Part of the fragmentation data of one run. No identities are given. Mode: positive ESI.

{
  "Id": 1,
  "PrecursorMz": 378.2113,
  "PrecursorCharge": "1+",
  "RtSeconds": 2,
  "mz": [85.0907, 97.0668, 99.0523, 101.1026, 111.1114, 113.0810, 115.1257, 117.1251, 121.1403, 123.1278, 125.1340, 131.0677, 137.1257, 141.0815, 142.0494, 155.1874, 157.0882, 181.0628, 231.1536, 248.2096, 315.1553, 316.1549, 318.2271, 334.3028, 342.2755, 343.1828, 360.2638, 361.1530],
  "RelativeIntensity": [114, 419, 753, 358, 393, 373, 368, 80, 96, 200, 149, 101, 138, 216, 128, 136, 481, 94, 183, 204, 128, 88, 139, 87, 177, 192, 951, 1000]
}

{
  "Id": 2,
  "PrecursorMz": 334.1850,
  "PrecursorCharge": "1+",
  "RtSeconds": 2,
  "mz": [97.1271, 99.0538, 101.1380, 109.1366, 111.1182, 113.1227, 115.1111, 123.1492, 127.1181, 131.1137, 139.1206, 141.0538, 149.0757, 155.0931, 157.1682, 158.9635, 169.1294, 171.1190, 187.1918, 204.2082, 215.1948, 257.0838, 271.1895, 274.2560, 276.1520, 299.2195, 316.2064, 317.1753],
  "RelativeIntensity": [316, 166, 283, 198, 107, 190, 226, 102, 62, 84, 53, 101, 136, 98, 179, 57, 181, 258, 61, 72, 130, 91, 65, 74, 52, 118, 404, 1000]
}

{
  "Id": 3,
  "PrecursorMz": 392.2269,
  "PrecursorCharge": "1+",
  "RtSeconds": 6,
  "mz": [97.0539, 99.1352, 101.1258, 109.0969, 111.0979, 113.1475, 115.1049, 123.1172, 125.0806, 127.1253, 131.1427, 149.0853, 153.1766, 157.0878, 167.1090, 169.1478, 171.1412, 243.0768, 262.1805, 317.1394, 329.2451, 332.3120, 341.1986, 347.2270, 356.2607, 357.1888, 374.1150, 375.2285],
  "RelativeIntensity": [169, 179, 76, 61, 87, 221, 95, 97, 70, 90, 47, 80, 52, 183, 49, 63, 89, 74, 90, 48, 97, 94, 65, 56, 78, 390, 545, 1000]
}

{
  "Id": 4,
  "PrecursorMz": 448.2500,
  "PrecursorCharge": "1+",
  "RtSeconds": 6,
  "mz": [97.0683, 99.0417, 109.1306, 111.0453, 113.1282, 115.1247, 122.9906, 125.1240, 137.1381, 140.9794, 157.0066, 169.1651, 187.1272, 204.0870, 229.1997, 301.2335, 318.1758, 371.2847, 373.1599, 381.2908, 385.1895, 388.2464, 397.2341, 403.2312, 413.3028, 430.1474, 431.1898, 448.2545],
  "RelativeIntensity": [143, 171, 114, 76, 138, 204, 121, 110, 71, 123, 125, 301, 104, 86, 53, 63, 415, 165, 56, 75, 90, 62, 59, 70, 281, 365, 1000, 304]
}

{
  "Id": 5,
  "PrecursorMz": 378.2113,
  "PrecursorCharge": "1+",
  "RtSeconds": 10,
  "mz": [97.0878, 98.9895, 100.9987, 111.1286, 113.0775, 115.1407, 117.1141, 123.0620, 124.9983, 129.0956, 137.0620, 139.0902, 141.0190, 143.1710, 155.1545, 157.0782, 171.1327, 179.1068, 181.2095, 231.1373, 248.1727, 301.2049, 318.1090, 327.3129, 332.1705, 343.1524, 360.2428, 361.1322],
  "RelativeIntensity": [349, 636, 263, 214, 240, 456, 83, 239, 112, 59, 100, 81, 228, 66, 75, 548, 98, 82, 83, 135, 269, 84, 73, 80, 74, 331, 623, 1000]
}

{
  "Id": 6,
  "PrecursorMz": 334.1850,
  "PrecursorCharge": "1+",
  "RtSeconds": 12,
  "mz": [97.0913, 99.0005, 101.1032, 110.9906, 113.1239, 115.0407, 123.1360, 125.0884, 131.0854, 141.0459, 149.1421, 153.1837, 155.1387, 156.9453, 167.0957, 169.1628, 171.1519, 187.1059, 204.1568, 215.1765, 225.2190, 257.0552, 274.2223, 288.1591, 298.1854, 299.2059, 316.2038, 317.1697],
  "RelativeIntensity": [384, 192, 336, 169, 241, 207, 189, 75, 65, 107, 63, 57, 66, 257, 168, 260, 322, 84, 163, 76, 71, 92, 146, 61, 112, 206, 427, 1000]
}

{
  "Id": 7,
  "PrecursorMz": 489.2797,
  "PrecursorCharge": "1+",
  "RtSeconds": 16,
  "mz": [123.1251, 137.1410, 255.1206, 267.2443, 283.0831, 285.1759, 315.1778, 329.2042, 343.1104, 357.1584, 359.1905, 369.1262, 391.1263, 401.2084, 411.3557, 412.2450, 415.2548, 429.1551, 431.2163, 443.2852, 445.2602, 453.1060, 454.2278, 470.5476, 471.2604, 472.3066, 480.6637, 489.2795],
  "RelativeIntensity": [67, 44, 59, 64, 57, 66, 52, 47, 52, 69, 211, 121, 79, 106, 86, 69, 76, 193, 121, 80, 72, 88, 163, 71, 658, 603, 493, 1000]
}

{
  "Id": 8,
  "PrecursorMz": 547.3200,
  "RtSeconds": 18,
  "mz": [123.1316, 255.1429, 283.1660, 302.9663, 357.2456, 359.2520, 373.1678, 374.2251, 387.1991, 400.3060, 415.2102, 417.2355, 443.3266, 449.2345, 459.2573, 470.2126, 485.3452, 487.2920, 488.3819, 489.3400, 501.3015, 503.2955, 511.3330, 512.3491, 515.2500, 528.7607, 529.4754, 530.3567],
  "RelativeIntensity": [80, 109, 93, 110, 152, 72, 78, 101, 96, 72, 97, 409, 71, 97, 168, 85, 87, 248, 86, 262, 73, 200, 117, 293, 87, 405, 1000, 585]
}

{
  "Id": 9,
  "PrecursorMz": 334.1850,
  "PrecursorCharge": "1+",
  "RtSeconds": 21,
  "mz": [95.0167, 97.0783, 99.0233, 101.0448, 111.0744, 113.0730, 115.1329, 131.1232, 139.0999, 141.1792, 149.1205, 154.9755, 157.0208, 167.0812, 169.0230, 171.1499, 187.0801, 215.2431, 225.2700, 241.1861, 243.1748, 271.1323, 283.2198, 289.1853, 298.1327, 299.2233, 316.2481, 317.1334],
  "RelativeIntensity": [81, 311, 203, 331, 196, 300, 165, 84, 79, 102, 249, 99, 82, 170, 344, 281, 90, 61, 59, 66, 89, 69, 76, 67, 76, 291, 479, 1000]
}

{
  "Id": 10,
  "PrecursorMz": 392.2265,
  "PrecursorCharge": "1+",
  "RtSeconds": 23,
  "mz": [97.0575, 99.0211, 101.0126, 109.1263, 111.0193, 113.0912, 115.1429, 123.0892, 124.9371, 127.0800, 141.1060, 149.0296, 156.9807, 169.1521, 171.1649, 204.0627, 262.0963, 279.2795, 280.1612, 315.2298, 329.2543, 332.2234, 334.2061, 341.1903, 356.2223, 357.2138, 374.2997, 375.1558],
  "RelativeIntensity": [166, 306, 106, 82, 179, 359, 153, 167, 108, 85, 85, 111, 298, 82, 64, 64, 94, 91, 75, 57, 140, 123, 70, 138, 124, 409, 725, 1000]
}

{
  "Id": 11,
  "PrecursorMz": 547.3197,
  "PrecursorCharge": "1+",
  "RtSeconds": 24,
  "mz": [123.1105, 245.2099, 255.1809, 269.1915, 277.0819, 319.1146, 327.2197, 329.1644, 331.1362, 341.2935, 357.2032, 417.3248, 427.1589, 433.4939, 449.1178, 459.4160, 470.2603, 471.2587, 487.2639, 489.1849, 503.3211, 511.3208, 512.2444, 528.6978, 529.5577, 530.3623, 536.2956, 547.3256],
  "RelativeIntensity": [62, 62, 50, 51, 62, 66, 51, 56, 50, 60, 68, 377, 68, 56, 107, 58, 50, 71, 186, 101, 67, 60, 247, 219, 523, 351, 80, 1000]
}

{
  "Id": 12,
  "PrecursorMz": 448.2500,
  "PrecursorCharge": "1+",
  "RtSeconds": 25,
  "mz": [97.0476, 99.0497, 101.1379, 109.1231, 111.1119, 113.0592, 115.0567, 123.0620, 125.0422, 127.1158, 137.1613, 141.1502, 143.1320, 153.1338, 155.0457, 157.1345, 165.1178, 169.1054, 187.0635, 204.1352, 301.2195, 318.1202, 371.2158, 385.2368, 397.2445, 413.0891, 430.3893, 431.2085],
  "RelativeIntensity": [111, 144, 81, 133, 84, 121, 133, 138, 72, 60, 69, 122, 54, 61, 71, 143, 60, 294, 63, 121, 70, 317, 119, 99, 85, 326, 327, 1000]
}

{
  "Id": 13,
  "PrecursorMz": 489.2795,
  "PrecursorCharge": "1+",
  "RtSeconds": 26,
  "mz": [123.0137, 221.1284, 227.0260, 255.1975, 269.1824, 283.1140, 285.1195, 325.2812, 327.3501, 329.2937, 357.1951, 359.2783, 369.1648, 389.3308, 391.0587, 401.2618, 412.3178, 415.2953, 425.3792, 429.2731, 431.3216, 433.2240, 445.3535, 453.3716, 454.3023, 471.2396, 472.2524, 480.8677],
  "RelativeIntensity": [78, 70, 83, 67, 104, 160, 68, 66, 68, 78, 117, 206, 99, 88, 121, 161, 100, 107, 68, 247, 117, 66, 153, 92, 141, 976, 1000, 734]
}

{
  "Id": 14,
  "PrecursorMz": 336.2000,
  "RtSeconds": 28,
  "mz": [111.1095, 113.0881, 115.1404, 123.0887, 131.0890, 137.0830, 139.1411, 164.0958, 178.2058, 204.1982, 206.2556, 222.1992, 236.0984, 248.2583, 252.1768, 262.3121, 273.0522, 276.1696, 277.1414, 278.1336, 290.2516, 292.1841, 300.2775, 301.2800, 308.1688, 318.1943, 319.0896, 336.1996],
  "RelativeIntensity": [30, 40, 77, 70, 36, 39, 68, 51, 41, 48, 41, 62, 28, 53, 30, 35, 31, 151, 30, 64, 78, 32, 61, 120, 38, 739, 344, 1000]
}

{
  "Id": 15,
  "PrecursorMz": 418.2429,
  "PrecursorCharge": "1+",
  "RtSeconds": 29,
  "mz": [99.1283, 127.0771, 233.0777, 235.1271, 255.2003, 265.1753, 275.2551, 299.0476, 303.1579, 305.1357, 307.1594, 321.1558, 331.1682, 341.1920, 342.3636, 345.2144, 347.2290, 356.3533, 357.1593, 359.1616, 361.2536, 373.3759, 375.0741, 383.3018, 384.2540, 391.3401, 401.2897, 402.1720],
  "RelativeIntensity": [38, 76, 56, 40, 45, 45, 109, 58, 38, 66, 41, 49, 41, 54, 65, 47, 42, 55, 91, 168, 75, 79, 140, 122, 121, 70, 1000, 486]
}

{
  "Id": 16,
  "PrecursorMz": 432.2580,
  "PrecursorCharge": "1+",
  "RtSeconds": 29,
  "mz": [97.0654, 99.0693, 113.1273, 123.1401, 195.1320, 263.1886, 275.0849, 285.2149, 303.2249, 313.1491, 321.0708, 322.8770, 329.2672, 331.1097, 335.1971, 345.1460, 356.2790, 366.2901, 373.2036, 375.3010, 382.2116, 387.4456, 388.2456, 389.3130, 397.2755, 398.2274, 415.2673, 416.2164],
  "RelativeIntensity": [34, 34, 52, 46, 50, 40, 107, 34, 68, 71, 137, 63, 47, 32, 55, 62, 33, 40, 91, 69, 92, 71, 37, 94, 125, 114, 663, 1000]
}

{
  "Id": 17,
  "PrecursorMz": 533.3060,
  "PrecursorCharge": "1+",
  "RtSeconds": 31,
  "mz": [123.0734, 181.1471, 255.1657, 289.2024, 327.1772, 343.2719, 345.0821, 360.2617, 375.2289, 387.4074, 403.1648, 413.2451, 433.2828, 435.2484, 445.3332, 457.4059, 458.8162, 473.3042, 475.3458, 489.2483, 497.4203, 498.3695, 514.3426, 515.3687, 516.3311, 524.8726, 527.6654, 533.3107],
  "RelativeIntensity": [55, 73, 62, 77, 59, 155, 72, 66, 61, 56, 225, 118, 76, 128, 104, 56, 67, 161, 176, 105, 104, 234, 73, 524, 439, 555, 83, 1000]
}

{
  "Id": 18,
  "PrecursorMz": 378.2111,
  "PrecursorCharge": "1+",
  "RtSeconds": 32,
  "mz": [85.0260, 97.0510, 99.0635, 101.1179, 109.0541, 111.1426, 113.0296, 115.0600, 117.1282, 123.1227, 125.1225, 137.0533, 139.1461, 141.0502, 142.0323, 155.1562, 157.1796, 159.1200, 171.2000, 238.2902, 248.1382, 285.0645, 290.2140, 311.2651, 318.1514, 342.9989, 360.1971, 361.1516],
  "RelativeIntensity": [161, 525, 715, 368, 97, 353, 478, 453, 92, 505, 108, 118, 127, 338, 153, 121, 541, 161, 161, 96, 444, 98, 134, 105, 103, 261, 870, 1000]
}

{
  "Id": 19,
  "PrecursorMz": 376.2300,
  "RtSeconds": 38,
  "mz": [97.0484, 99.0621, 109.0688, 111.0899, 113.0107, 115.0446, 123.0215, 125.1091, 126.9898, 141.0295, 153.1394, 157.0309, 169.0620, 171.1497, 185.1507, 195.1009, 229.2413, 241.2451, 246.2255, 299.1962, 301.2649, 316.2634, 325.3381, 331.2880, 340.3052, 341.1687, 358.3835, 359.1761],
  "RelativeIntensity": [105, 315, 37, 57, 87, 81, 69, 35, 37, 74, 33, 601, 95, 53, 34, 39, 42, 36, 51, 87, 35, 44, 45, 41, 37, 376, 221, 1000]
}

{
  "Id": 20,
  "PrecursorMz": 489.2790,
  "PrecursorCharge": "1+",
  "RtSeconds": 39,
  "mz": [138.0421, 197.1417, 213.1303, 255.2304, 283.1772, 319.2258, 327.3297, 329.2725, 333.2238, 343.2096, 357.2329, 359.2726, 369.1830, 391.1506, 401.2770, 413.3134, 415.1891, 429.2032, 431.2116, 443.2016, 445.3203, 453.2733, 454.3291, 455.3674, 470.2097, 471.2838, 472.2587, 480.8873],
  "RelativeIntensity": [69, 58, 60, 79, 97, 100, 79, 61, 69, 74, 90, 166, 148, 70, 191, 59, 93, 190, 228, 74, 78, 134, 228, 72, 77, 1000, 923, 529]
}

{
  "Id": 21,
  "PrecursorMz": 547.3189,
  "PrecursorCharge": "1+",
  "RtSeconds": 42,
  "mz": [165.1535, 251.0270, 253.0697, 285.1932, 345.2119, 359.1517, 361.1352, 365.1610, 401.1813, 415.1229, 417.2166, 419.1287, 427.4473, 433.2654, 443.3439, 449.1455, 459.3213, 471.2966, 473.3546, 487.2593, 489.3937, 501.5597, 503.3591, 511.4650, 512.4094, 528.6235, 529.3322, 530.3368],
  "RelativeIntensity": [78, 78, 77, 74, 84, 78, 122, 76, 107, 89, 504, 81, 79, 80, 97, 181, 214, 90, 113, 348, 305, 86, 78, 152, 242, 153, 1000, 658]
}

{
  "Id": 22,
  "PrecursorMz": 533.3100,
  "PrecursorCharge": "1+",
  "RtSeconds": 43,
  "mz": [195.0757, 229.2607, 305.0646, 319.2034, 329.1920, 343.2225, 345.2097, 401.2485, 403.1493, 413.2317, 419.3041, 433.2369, 435.1561, 445.2453, 456.3831, 457.3821, 459.2961, 473.2366, 475.2849, 487.3507, 489.3045, 497.3146, 498.3773, 499.2587, 501.2846, 515.2379, 516.2570, 524.8724],
  "RelativeIntensity": [97, 78, 117, 73, 126, 141, 107, 104, 459, 115, 84, 140, 129, 171, 135, 147, 95, 281, 364, 84, 169, 170, 382, 77, 74, 1000, 835, 980]
}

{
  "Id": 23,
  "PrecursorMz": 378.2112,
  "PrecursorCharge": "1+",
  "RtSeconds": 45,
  "mz": [85.0920, 97.0632, 98.9765, 101.1380, 113.0949, 115.0961, 117.1145, 123.1311, 125.0849, 131.0636, 139.1556, 141.1103, 142.1122, 157.0426, 159.0208, 169.0393, 171.0919, 183.1702, 231.1154, 248.1723, 256.8722, 311.3569, 318.2361, 327.0887, 342.7098, 343.3224, 360.2563, 361.2322],
  "RelativeIntensity": [111, 573, 632, 397, 400, 436, 71, 240, 116, 90, 73, 232, 133, 397, 143, 72, 104, 82, 110, 386, 89, 70, 146, 107, 216, 190, 857, 1000]
}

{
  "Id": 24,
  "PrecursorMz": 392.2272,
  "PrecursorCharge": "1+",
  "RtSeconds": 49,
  "mz": [98.9937, 101.1191, 111.0358, 113.0967, 114.9909, 123.0651, 127.1438, 139.0352, 141.1700, 149.0314, 157.1184, 165.0999, 169.1450, 171.1759, 181.1832, 209.1761, 262.1384, 280.1731, 304.2919, 305.2521, 329.3047, 332.2047, 341.1375, 356.3264, 357.1985, 373.4033, 374.2770, 375.2224],
  "RelativeIntensity": [285, 78, 123, 245, 201, 142, 60, 89, 60, 53, 262, 55, 49, 75, 55, 52, 128, 75, 48, 57, 169, 82, 79, 93, 320, 55, 613, 1000]
}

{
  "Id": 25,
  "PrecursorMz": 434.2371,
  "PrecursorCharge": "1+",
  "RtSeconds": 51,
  "mz": [97.0901, 99.0125, 109.1114, 111.0614, 113.0397, 115.0881, 123.0164, 125.0773, 127.0568, 139.0343, 141.1462, 155.1127, 157.0315, 169.1193, 181.1110, 215.0688, 229.0709, 304.2677, 346.3284, 357.1471, 371.0665, 374.4220, 383.1989, 389.2497, 399.1062, 415.2561, 416.3147, 417.1737],
  "RelativeIntensity": [97, 127, 68, 79, 138, 74, 126, 47, 60, 49, 73, 50, 141, 81, 52, 48, 59, 105, 59, 78, 60, 80, 91, 56, 340, 80, 334, 1000]
}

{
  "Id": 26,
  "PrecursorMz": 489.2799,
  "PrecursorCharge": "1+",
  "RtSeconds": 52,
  "mz": [197.0916, 211.1927, 245.1621, 255.2277, 269.1192, 283.1552, 285.1032, 319.3065, 328.0595, 329.1003, 357.3288, 359.2194, 369.2046, 375.2576, 391.1216, 401.2459, 415.2788, 429.2964, 430.5293, 431.3501, 438.3412, 443.5127, 445.2702, 453.1865, 454.3180, 471.2387, 472.2463, 480.8051],
  "RelativeIntensity": [59, 82, 92, 86, 59, 59, 70, 59, 58, 55, 113, 227, 111, 74, 64, 119, 71, 245, 59, 68, 81, 75, 130, 118, 153, 1000, 742, 517]
}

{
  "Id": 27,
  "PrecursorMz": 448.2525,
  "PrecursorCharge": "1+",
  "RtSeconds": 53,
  "mz": [97.0563, 99.0146, 109.0247, 111.0833, 113.0429, 115.0565, 123.1512, 125.1348, 137.0538, 141.1094, 157.0781, 169.0850, 187.0478, 204.0860, 301.2196, 318.2255, 357.2434, 371.2935, 381.3013, 385.2252, 388.1888, 390.2754, 397.2274, 403.2848, 413.2461, 429.6615, 430.3615, 431.2325],
  "RelativeIntensity": [114, 115, 130, 93, 138, 146, 147, 56, 53, 106, 120, 268, 76, 85, 48, 317, 56, 155, 59, 58, 71, 48, 95, 66, 227, 72, 218, 1000]
}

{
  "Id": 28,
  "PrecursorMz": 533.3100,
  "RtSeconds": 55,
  "mz": [269.2390, 271.1614, 289.1931, 309.2314, 329.2359, 343.2410, 347.2079, 360.1768, 387.2272, 401.2724, 403.1032, 413.1495, 419.1649, 435.1261, 443.0986, 445.2711, 457.4387, 459.2297, 473.3030, 475.3033, 487.3430, 489.1150, 497.6736, 498.3644, 515.2765, 516.2734, 521.9714, 524.7512],
  "RelativeIntensity": [102, 98, 108, 102, 132, 160, 119, 89, 96, 102, 502, 134, 95, 171, 103, 198, 146, 192, 374, 271, 96, 137, 107, 411, 1000, 755, 278, 941]
}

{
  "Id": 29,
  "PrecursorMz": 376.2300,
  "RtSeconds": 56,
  "mz": [97.0536, 99.0112, 109.0598, 111.0718, 113.0024, 123.0734, 125.0192, 127.1229, 137.1111, 139.1106, 141.0737, 155.1181, 157.0388, 159.0761, 169.1657, 171.0943, 181.0728, 215.0829, 246.1924, 299.0097, 301.0479, 313.2274, 316.2141, 325.1186, 331.1566, 341.1178, 358.3193, 359.1516],
  "RelativeIntensity": [110, 358, 70, 67, 87, 53, 41, 38, 34, 37, 72, 44, 499, 29, 89, 50, 27, 27, 52, 60, 51, 38, 42, 42, 33, 359, 186, 1000]
}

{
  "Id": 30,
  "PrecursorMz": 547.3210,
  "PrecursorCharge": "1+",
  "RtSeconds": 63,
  "mz": [259.1786, 283.1934, 303.0033, 321.2116, 343.2762, 350.2581, 357.2701, 359.1441, 362.2722, 373.2081, 405.2738, 417.2510, 427.2156, 449.0767, 457.2590, 459.2961, 473.2946, 485.4137, 487.2179, 489.3893, 501.3763, 503.2659, 511.3515, 512.3444, 528.3027, 529.3150, 530.3364, 536.3334],
  "RelativeIntensity": [77, 87, 89, 79, 103, 84, 91, 106, 79, 81, 85, 652, 155, 80, 93, 174, 110, 85, 334, 135, 94, 149, 169, 446, 281, 1000, 993, 140]
}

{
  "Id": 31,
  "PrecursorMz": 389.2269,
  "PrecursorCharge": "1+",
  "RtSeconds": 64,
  "mz": [113.0921, 123.1353, 127.1228, 157.1836, 189.0638, 199.1765, 209.1545, 259.2753, 261.2652, 269.0743, 277.1765, 285.1749, 289.0957, 291.1868, 301.1954, 307.1664, 315.1886, 326.2939, 329.1308, 331.3160, 343.2331, 345.3028, 347.2919, 353.3961, 354.3150, 371.2547, 372.1853, 389.2289],
  "RelativeIntensity": [25, 31, 22, 26, 23, 23, 35, 34, 22, 46, 23, 25, 40, 55, 23, 30, 48, 27, 102, 75, 63, 34, 40, 92, 77, 691, 635, 1000]
}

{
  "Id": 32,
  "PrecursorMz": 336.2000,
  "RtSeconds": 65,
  "mz": [97.0838, 99.1204, 101.1139, 113.1343, 115.1503, 123.0711, 131.1060, 157.0012, 164.1584, 179.0837, 189.2122, 204.1131, 206.2150, 218.2709, 222.2423, 248.2557, 273.0499, 274.1245, 276.1573, 277.1397, 278.2278, 285.2062, 290.2841, 294.2302, 300.2823, 301.1170, 318.3462, 319.2532],
  "RelativeIntensity": [122, 154, 100, 93, 102, 72, 109, 68, 128, 70, 70, 74, 62, 70, 66, 67, 56, 88, 91, 68, 153, 76, 104, 60, 224, 156, 1000, 418]
}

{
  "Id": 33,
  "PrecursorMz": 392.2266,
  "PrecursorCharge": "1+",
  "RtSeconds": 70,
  "mz": [97.0844, 99.1243, 109.1370, 113.0204, 123.0713, 127.0324, 141.0964, 149.0268, 153.0756, 156.9967, 167.0500, 171.0602, 185.1288, 211.1171, 245.1996, 262.1833, 278.2133, 280.2144, 316.9514, 329.2783, 332.2303, 341.2052, 350.2387, 356.2169, 357.1892, 373.4260, 374.2310, 375.2122],
  "RelativeIntensity": [170, 251, 44, 271, 97, 108, 78, 71, 52, 221, 44, 75, 39, 43, 51, 84, 45, 70, 42, 88, 119, 78, 49, 50, 299, 158, 602, 1000]
}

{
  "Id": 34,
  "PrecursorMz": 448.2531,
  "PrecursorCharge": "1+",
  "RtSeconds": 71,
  "mz": [97.0771, 99.1010, 100.9925, 109.0711, 111.0586, 113.0942, 115.0833, 123.1207, 125.1070, 127.0865, 137.0693, 141.0364, 151.1197, 155.0991, 157.0956, 169.0330, 204.1051, 243.1224, 318.1090, 371.2766, 381.2213, 385.2039, 395.2922, 397.2767, 403.3925, 413.2797, 430.4193, 431.1972],
  "RelativeIntensity": [99, 153, 78, 103, 98, 133, 116, 139, 56, 43, 56, 116, 43, 71, 130, 254, 89, 48, 309, 124, 86, 72, 44, 48, 46, 303, 197, 1000]
}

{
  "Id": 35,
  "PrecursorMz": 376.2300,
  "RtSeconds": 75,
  "mz": [95.0716, 97.0564, 99.1192, 101.0480, 113.0951, 115.1531, 123.0724, 125.0807, 137.1437, 141.0487, 153.0620, 157.0172, 169.1366, 171.0285, 183.1436, 211.1714, 215.1309, 227.0885, 246.2438, 299.2327, 301.2006, 313.1888, 316.1513, 317.1179, 331.2633, 341.2444, 358.3047, 359.1601],
  "RelativeIntensity": [25, 96, 273, 31, 77, 47, 84, 30, 26, 47, 35, 482, 53, 42, 28, 26, 40, 25, 27, 66, 27, 30, 54, 31, 35, 314, 135, 1000]
}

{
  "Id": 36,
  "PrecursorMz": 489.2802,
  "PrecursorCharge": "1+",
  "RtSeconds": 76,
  "mz": [255.0896, 265.1317, 267.2989, 270.1411, 283.1736, 329.2590, 345.1625, 359.1931, 369.1807, 375.3047, 385.1763, 389.2783, 391.0324, 401.3356, 412.2471, 413.1974, 415.2160, 429.2416, 431.1618, 438.3289, 445.3134, 453.3134, 454.2935, 470.7006, 471.3483, 472.2539, 478.0484, 480.9368],
  "RelativeIntensity": [74, 88, 86, 67, 116, 91, 74, 224, 70, 84, 173, 122, 91, 294, 102, 99, 79, 198, 188, 111, 143, 156, 195, 161, 952, 1000, 121, 982]
}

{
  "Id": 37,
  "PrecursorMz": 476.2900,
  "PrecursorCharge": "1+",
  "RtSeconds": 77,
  "mz": [99.0031, 111.0881, 113.0152, 115.1126, 123.0199, 125.1243, 139.1145, 141.0144, 153.1319, 157.0637, 169.1550, 171.1931, 181.1036, 195.2024, 197.1068, 213.1564, 215.1909, 303.2673, 346.2419, 399.1526, 401.1916, 413.3076, 416.1894, 425.2088, 441.3307, 457.4281, 458.4451, 459.2855],
  "RelativeIntensity": [31, 46, 73, 24, 92, 24, 24, 28, 31, 58, 30, 24, 31, 27, 27, 26, 46, 27, 98, 85, 42, 42, 47, 33, 174, 44, 161, 1000]
}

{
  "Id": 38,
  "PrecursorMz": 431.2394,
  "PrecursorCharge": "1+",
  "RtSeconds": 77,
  "mz": [97.0892, 99.1325, 113.0920, 123.1541, 127.0715, 141.1111, 153.1755, 157.1311, 169.2051, 171.1493, 213.1884, 227.2269, 302.2193, 355.2708, 369.2885, 381.3445, 387.2946, 397.1443, 414.1461, 415.2192],
  "RelativeIntensity": [30, 36, 57, 37, 20, 25, 21, 36, 24, 43, 23, 21, 47, 49, 26, 42, 24, 121, 75, 1000]
}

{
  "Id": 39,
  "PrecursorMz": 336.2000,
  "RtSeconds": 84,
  "mz": [99.0667, 101.1085, 111.1027, 113.1449, 115.0734, 123.0353, 124.0939, 125.1503, 131.0897, 137.1307, 157.1100, 164.0637, 204.1567, 206.1659, 219.2430, 222.1760, 242.8030, 247.2677, 248.3044, 276.2753, 278.2156, 292.2100, 294.1577, 300.2834, 301.1086, 308.3557, 318.1392, 319.1861],
  "RelativeIntensity": [122, 135, 68, 77, 176, 96, 54, 54, 104, 52, 59, 54, 48, 62, 48, 163, 44, 51, 133, 145, 79, 46, 59, 77, 149, 59, 1000, 605]
}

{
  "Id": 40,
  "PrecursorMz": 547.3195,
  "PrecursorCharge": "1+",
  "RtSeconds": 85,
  "mz": [195.0610, 271.1490, 287.1779, 301.1869, 303.1472, 342.9465, 357.2729, 374.1838, 387.2617, 400.2740, 405.2037, 417.3073, 427.2737, 449.0883, 453.2585, 459.2038, 470.3479, 471.3386, 481.2924, 487.2443, 489.3442, 502.5124, 503.4720, 511.3888, 512.2371, 529.1774, 530.2108, 539.0033],
  "RelativeIntensity": [71, 75, 75, 70, 86, 103, 86, 101, 76, 79, 75, 356, 108, 147, 77, 151, 95, 98, 68, 257, 219, 109, 144, 127, 312, 1000, 713, 102]
}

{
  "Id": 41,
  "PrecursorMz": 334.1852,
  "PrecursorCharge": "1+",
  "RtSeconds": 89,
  "mz": [80.9889, 95.1238, 97.0784, 99.1077, 101.1100, 109.1196, 113.1121, 115.0176, 123.1560, 125.1436, 131.0483, 141.1201, 149.1197, 153.0020, 155.1721, 157.1688, 167.0904, 169.0132, 183.1574, 189.2283, 204.1740, 215.1313, 257.1952, 274.1187, 288.2693, 299.1876, 316.2110, 317.1620],
  "RelativeIntensity": [59, 54, 251, 213, 267, 197, 327, 236, 47, 54, 59, 91, 145, 55, 61, 250, 201, 289, 48, 44, 107, 128, 128, 57, 55, 159, 486, 1000]
}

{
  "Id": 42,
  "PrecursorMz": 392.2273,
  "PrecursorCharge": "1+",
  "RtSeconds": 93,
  "mz": [95.1235, 97.0759, 109.1468, 111.1248, 113.1061, 115.0646, 123.1528, 125.0920, 127.1651, 131.1002, 141.0503, 149.0551, 153.0902, 157.1299, 169.1380, 171.1183, 262.1935, 301.0992, 304.2202, 315.2316, 329.2379, 332.1944, 334.2133, 341.2140, 356.2639, 357.2231, 374.1990, 375.1837],
  "RelativeIntensity": [54, 140, 63, 121, 296, 122, 92, 67, 56, 82, 73, 90, 56, 310, 106, 61, 89, 58, 62, 53, 91, 73, 80, 87, 54, 287, 583, 1000]
}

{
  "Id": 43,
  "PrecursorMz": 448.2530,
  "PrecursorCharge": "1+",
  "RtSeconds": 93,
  "mz": [97.0794, 99.0536, 101.0441, 111.1026, 113.0845, 123.1337, 125.1449, 137.1351, 139.0816, 141.1577, 143.0285, 155.1277, 157.0908, 169.0532, 179.0686, 187.1693, 203.1865, 204.1271, 227.0880, 290.2714, 301.2400, 318.2018, 371.2343, 381.3023, 385.2538, 397.2346, 413.3038, 431.2570],
  "RelativeIntensity": [102, 127, 75, 87, 164, 116, 85, 46, 50, 85, 56, 47, 99, 233, 47, 80, 49, 113, 48, 47, 58, 314, 121, 87, 97, 69, 301, 1000]
}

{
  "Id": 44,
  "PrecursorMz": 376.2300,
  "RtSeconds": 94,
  "mz": [97.1259, 99.0483, 109.1058, 111.0051, 113.0763, 115.1339, 123.1002, 125.0615, 127.1062, 141.1299, 153.1367, 155.1823, 157.0720, 169.1865, 171.0432, 181.1142, 185.1872, 215.1397, 246.1707, 299.0395, 301.1729, 313.0685, 316.3676, 325.3086, 331.3179, 341.0586, 357.2298, 359.2052],
  "RelativeIntensity": [100, 299, 35, 43, 98, 58, 58, 31, 36, 49, 29, 29, 478, 94, 51, 38, 25, 34, 36, 75, 42, 30, 46, 29, 31, 393, 26, 1000]
}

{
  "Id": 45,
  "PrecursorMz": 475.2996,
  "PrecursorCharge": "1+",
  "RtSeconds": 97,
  "mz": [99.1001, 111.0353, 113.0195, 123.0511, 137.0099, 139.1372, 140.9734, 153.1593, 155.1068, 157.0153, 169.1575, 171.0829, 181.1584, 211.0748, 215.1704, 232.2496, 303.1570, 329.2041, 346.3195, 399.2711, 401.2278, 416.1830, 425.2166, 440.4446, 441.2253, 457.3639, 458.3694, 459.2448],
  "RelativeIntensity": [42, 41, 68, 80, 41, 31, 31, 34, 27, 79, 55, 31, 32, 28, 38, 31, 44, 33, 120, 89, 31, 32, 27, 35, 169, 46, 165, 1000]
}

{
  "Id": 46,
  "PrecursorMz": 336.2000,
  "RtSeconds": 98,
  "mz": [97.0902, 113.0911, 123.1045, 127.0740, 131.0609, 155.0573, 157.2063, 159.1315, 164.1541, 189.2412, 209.0867, 221.1365, 222.2266, 234.2206, 248.2596, 258.2776, 269.1753, 274.3099, 277.3025, 278.2632, 285.2292, 290.3419, 292.2787, 294.2821, 300.2316, 301.2426, 318.2688, 319.2078],
  "RelativeIntensity": [81, 82, 74, 38, 67, 32, 53, 34, 31, 35, 38, 47, 74, 41, 84, 42, 46, 68, 51, 80, 40, 59, 38, 33, 106, 67, 1000, 512]
}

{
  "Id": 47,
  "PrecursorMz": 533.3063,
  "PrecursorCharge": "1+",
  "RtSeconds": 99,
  "mz": [123.1663, 255.2090, 259.1908, 288.9504, 343.2843, 363.1915, 387.2885, 391.3709, 403.2982, 413.1182, 433.2905, 435.2383, 445.2936, 455.4281, 456.3729, 457.4003, 459.1894, 471.3908, 473.2945, 475.3717, 487.4123, 489.2738, 497.5025, 498.2403, 515.3346, 516.3300, 521.9888, 524.8494],
  "RelativeIntensity": [106, 74, 84, 74, 113, 94, 75, 69, 357, 86, 116, 149, 149, 84, 79, 114, 110, 86, 218, 142, 66, 79, 149, 281, 1000, 617, 130, 755]
}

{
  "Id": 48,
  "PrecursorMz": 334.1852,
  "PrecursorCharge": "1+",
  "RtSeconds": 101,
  "mz": [97.1247, 99.1308, 101.1201, 111.1465, 113.0878, 115.0355, 122.9918, 125.1281, 131.0734, 137.1429, 141.0939, 143.0077, 149.0898, 167.1816, 169.0198, 171.1078, 187.0389, 204.1697, 215.1686, 243.1614, 257.2341, 274.2093, 276.0634, 289.0670, 299.0995, 306.3011, 316.3027, 317.1465],
  "RelativeIntensity": [381, 187, 311, 188, 176, 195, 106, 84, 103, 62, 113, 95, 236, 130, 245, 328, 66, 72, 89, 67, 93, 88, 75, 82, 285, 77, 712, 1000]
}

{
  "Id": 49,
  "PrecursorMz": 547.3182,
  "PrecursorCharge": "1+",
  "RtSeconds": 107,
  "mz": [123.0951, 271.0965, 285.1725, 289.1871, 343.2115, 345.2141, 357.1856, 359.2731, 373.2560, 401.2974, 403.3308, 417.1964, 443.2137, 449.1554, 459.4024, 461.4007, 471.2824, 485.3628, 487.2324, 489.4291, 502.5409, 503.3946, 511.1047, 512.2944, 527.3375, 529.1578, 530.2186, 538.6701],
  "RelativeIntensity": [59, 63, 99, 67, 82, 81, 80, 59, 63, 76, 66, 511, 61, 177, 160, 60, 102, 66, 255, 84, 83, 87, 132, 201, 61, 1000, 763, 105]
}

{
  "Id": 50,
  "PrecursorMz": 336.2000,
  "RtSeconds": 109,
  "mz": [109.1384, 115.1578, 121.1279, 123.1515, 131.1312, 137.1297, 155.1432, 159.1131, 164.1989, 185.2349, 188.0677, 206.1765, 222.2619, 236.2711, 248.2603, 258.3028, 261.2307, 269.3029, 274.1976, 276.1150, 277.1842, 278.2105, 285.2791, 290.3253, 291.2367, 301.2416, 318.2547, 319.2080],
  "RelativeIntensity": [30, 127, 27, 125, 52, 38, 35, 37, 42, 35, 35, 53, 164, 48, 61, 33, 31, 32, 40, 74, 46, 137, 41, 85, 49, 86, 1000, 372]
}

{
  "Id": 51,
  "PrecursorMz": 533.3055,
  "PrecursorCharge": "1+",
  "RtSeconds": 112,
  "mz": [255.3003, 269.2091, 273.2130, 327.3018, 329.2249, 343.3177, 345.2851, 363.3013, 401.2211, 403.2557, 413.3536, 433.2508, 435.1055, 445.3119, 456.3015, 457.3546, 459.4463, 473.1974, 475.2547, 489.0280, 497.8244, 498.4557, 514.6906, 515.3357, 516.2984, 521.9609, 524.8022, 527.6141],
  "RelativeIntensity": [130, 119, 104, 113, 129, 108, 89, 86, 117, 480, 122, 109, 91, 271, 95, 138, 164, 348, 326, 173, 224, 220, 133, 990, 715, 184, 1000, 155]
}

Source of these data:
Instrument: LTQ Velos ETD
Method: LC-MS/MS lipidomics positive mode
Run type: pooled QC
Dataset: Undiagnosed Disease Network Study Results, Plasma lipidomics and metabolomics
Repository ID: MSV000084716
